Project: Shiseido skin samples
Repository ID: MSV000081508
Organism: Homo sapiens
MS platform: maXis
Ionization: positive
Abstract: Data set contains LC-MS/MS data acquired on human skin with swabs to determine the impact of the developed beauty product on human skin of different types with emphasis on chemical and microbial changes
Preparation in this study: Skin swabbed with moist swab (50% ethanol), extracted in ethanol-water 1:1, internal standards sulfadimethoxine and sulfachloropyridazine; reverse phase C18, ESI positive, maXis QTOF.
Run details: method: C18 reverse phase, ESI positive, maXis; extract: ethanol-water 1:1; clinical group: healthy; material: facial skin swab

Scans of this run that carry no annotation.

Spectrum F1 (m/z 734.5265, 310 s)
734.5235=999
117.0963=71
437.1892=61
103.0784=54
147.1014=54
436.8473=54
520.8156=54
628.7228=50
121.0639=49
697.4674=44
654.3309=43
495.9019=40
732.9078=40
177.1120=39

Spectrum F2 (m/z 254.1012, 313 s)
236.0945=999
245.1031=615
195.1432=553
194.1080=503
245.2310=491
98.9779=475
235.0367=409
199.9402=400
212.1164=380
239.1584=334
173.1010=330
201.0047=297
221.1243=272
235.2427=268

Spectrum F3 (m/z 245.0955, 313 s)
170.9925=999
195.0152=835
203.0370=672
169.0539=643
238.0299=620
212.1148=575
219.0187=553
155.1064=446
207.0205=423
186.0086=406
243.1623=344
220.9373=322
158.9939=310
178.0085=305

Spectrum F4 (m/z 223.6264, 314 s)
212.1187=999
221.1233=551
203.1125=239
158.9982=184
116.9876=152
201.0111=137
161.0149=136
181.0957=128
173.9828=125
164.0828=124
149.0206=117
208.0249=111
212.9857=110
175.9686=109

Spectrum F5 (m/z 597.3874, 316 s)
117.0913=999
103.0754=944
147.1034=581
161.1184=505
133.0866=395
191.1290=308
177.1117=210
89.0614=115
205.1451=107
131.1048=102
237.1672=99
213.1095=95
595.8243=83
449.2853=74

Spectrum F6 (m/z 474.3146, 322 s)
103.0754=999
117.0906=689
147.0998=528
133.0865=393
175.1340=350
161.1167=322
89.0615=271
191.1271=246
131.1053=224
209.1292=215
177.1107=170
238.1476=159
165.0993=148
187.1147=148

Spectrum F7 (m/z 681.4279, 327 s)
681.4235=999
679.4462=208
678.9407=146
103.0776=102
117.0913=93
161.1180=67
177.1117=58
131.1069=46
147.1013=38
133.0866=34
279.1764=26
104.0787=25
337.2223=22
205.1427=22

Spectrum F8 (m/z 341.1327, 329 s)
341.1305=999
154.9326=758
136.9212=453
254.1129=300
172.9497=267
324.1250=225
190.9567=221
339.2495=214
208.9688=184
325.2444=167
321.1634=151
156.9250=137
339.0596=135
136.0097=114

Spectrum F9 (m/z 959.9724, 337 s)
959.9639=999
639.4252=160
610.3077=101
282.2762=94
723.1418=92
825.0390=91
712.5507=90
479.2346=88
846.7363=88
957.0955=83
165.0901=74
942.5112=72
617.3773=70
673.7032=70

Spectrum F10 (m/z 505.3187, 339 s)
505.3184=999
503.3170=412
103.0769=285
175.1315=99
161.1185=91
177.1100=88
194.1252=75
199.0936=71
189.0951=65
502.8206=64
147.1005=62
502.3168=62
355.3258=61
387.2365=60

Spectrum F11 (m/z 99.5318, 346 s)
97.0318=999
89.1196=34

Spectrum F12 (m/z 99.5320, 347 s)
97.0279=999
88.0241=485
82.0276=419

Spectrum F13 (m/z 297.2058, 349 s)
297.2039=999
276.1564=83
260.9120=73
258.2531=69
265.9457=58
270.9254=51
235.1521=49
153.0590=45
293.1607=43
232.8559=25
293.2520=16
264.0087=14

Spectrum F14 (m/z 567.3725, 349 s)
103.0781=999
133.0846=616
509.2842=607
450.8509=504
464.8400=491
243.0520=478
434.0658=474
565.8303=448
233.1744=422
498.2750=418
342.2355=405
536.3119=405
255.1286=392
305.1613=383

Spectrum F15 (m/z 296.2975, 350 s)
296.2997=999
266.9083=117
247.1560=83
276.9041=75
227.0575=64
237.2570=54
207.1345=36

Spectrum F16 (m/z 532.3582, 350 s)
117.0920=999
161.1190=868
103.0755=628
529.9880=295
131.1037=260
147.0995=257
319.8766=253
530.3278=253
507.4917=251
179.1156=249
223.1467=246
298.1728=242
223.1680=240
438.8260=235

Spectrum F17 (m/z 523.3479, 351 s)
103.0739=999
133.0914=446
161.1188=406
189.1170=403
191.1266=342
498.4927=336
173.1179=323
101.0602=285
147.1005=283
245.1521=283
303.1804=283
118.0935=277
89.0573=256
292.9730=251

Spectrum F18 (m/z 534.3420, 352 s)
534.3358=999
161.1172=132
103.0766=95
532.8187=92
134.0904=79
371.2615=79
510.3044=79
131.1091=71
89.0581=69
341.0511=68
415.2716=67
504.9536=67
117.0949=65
191.1311=63

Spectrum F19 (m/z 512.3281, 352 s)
512.3221=999
103.0741=184
509.8394=175
509.3145=143
507.5017=122
117.0905=89
498.4982=87
223.1483=73
396.8474=72
381.8472=71
215.8947=70
401.2455=66
432.2783=65
295.2109=65

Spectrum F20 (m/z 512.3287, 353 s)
512.3229=999
510.3521=172
177.1072=113
507.9969=104
117.0902=82
408.2578=72
300.1808=68
161.1169=67
459.3228=61
491.1383=61
81.0315=58
193.1486=58
104.0808=57
181.1172=57

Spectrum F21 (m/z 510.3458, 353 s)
507.4951=999
117.0911=832
161.1223=591
355.2395=478
320.1332=448
127.1154=445
207.1641=445
378.0153=441
472.2295=438
175.1346=419
424.3026=419
431.7240=419
335.8582=408
273.0938=405

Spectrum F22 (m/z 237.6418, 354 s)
226.1318=999
98.9765=533
177.0059=466
218.1414=389
159.0040=365
189.0127=309
180.1183=302
235.1383=295
116.9916=265
157.1073=265
182.9949=261
143.0199=221
213.0117=205

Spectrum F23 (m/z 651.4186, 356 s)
338.2671=999
651.4095=498
339.2691=164
133.0869=64
161.1188=59
648.9390=56
117.0928=49
309.2841=47
649.4455=46
177.1133=42
649.3930=37
337.1063=32

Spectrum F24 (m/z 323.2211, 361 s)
323.2214=999
302.9022=178
259.8789=170
297.9061=165
300.9249=159
310.0376=157
233.1957=132
177.9663=112
163.1498=98
289.2458=90
321.2380=85
279.9105=77

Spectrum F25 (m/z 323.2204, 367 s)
323.2225=999
281.1511=347
258.8454=322
307.2210=295
261.9307=279
252.8686=262
305.0314=251
252.1277=240
321.2365=194
304.0883=191
321.3484=68
321.1599=65

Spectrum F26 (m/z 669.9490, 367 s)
117.0917=999
89.0570=919
277.8111=652
655.7595=610
199.0925=597
347.2093=597
528.3140=597
303.2368=550
133.0849=546
409.1708=525
589.0134=517
497.4734=483
667.3870=466
277.0952=457

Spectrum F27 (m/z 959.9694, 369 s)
959.9656=999
147.1166=172
773.4319=162
805.4192=148
839.6064=148
801.4571=147
531.5717=140
752.7259=140
707.8309=138
171.1177=128
213.1164=124
855.6102=112
705.4335=111
447.8807=107

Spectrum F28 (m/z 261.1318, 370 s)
261.1325=999
206.2019=179
194.9063=156
238.9188=154
259.1297=133
230.9310=105
176.0803=23

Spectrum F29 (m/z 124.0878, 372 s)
124.0882=999
105.0083=166

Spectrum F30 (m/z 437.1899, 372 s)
437.1858=999
419.1744=815
401.1598=273
365.1435=178
420.1747=157
383.1542=135
375.2370=117
341.2661=102
311.8699=102
189.1144=96
147.1013=87
258.9933=87
91.0537=84
115.1200=83
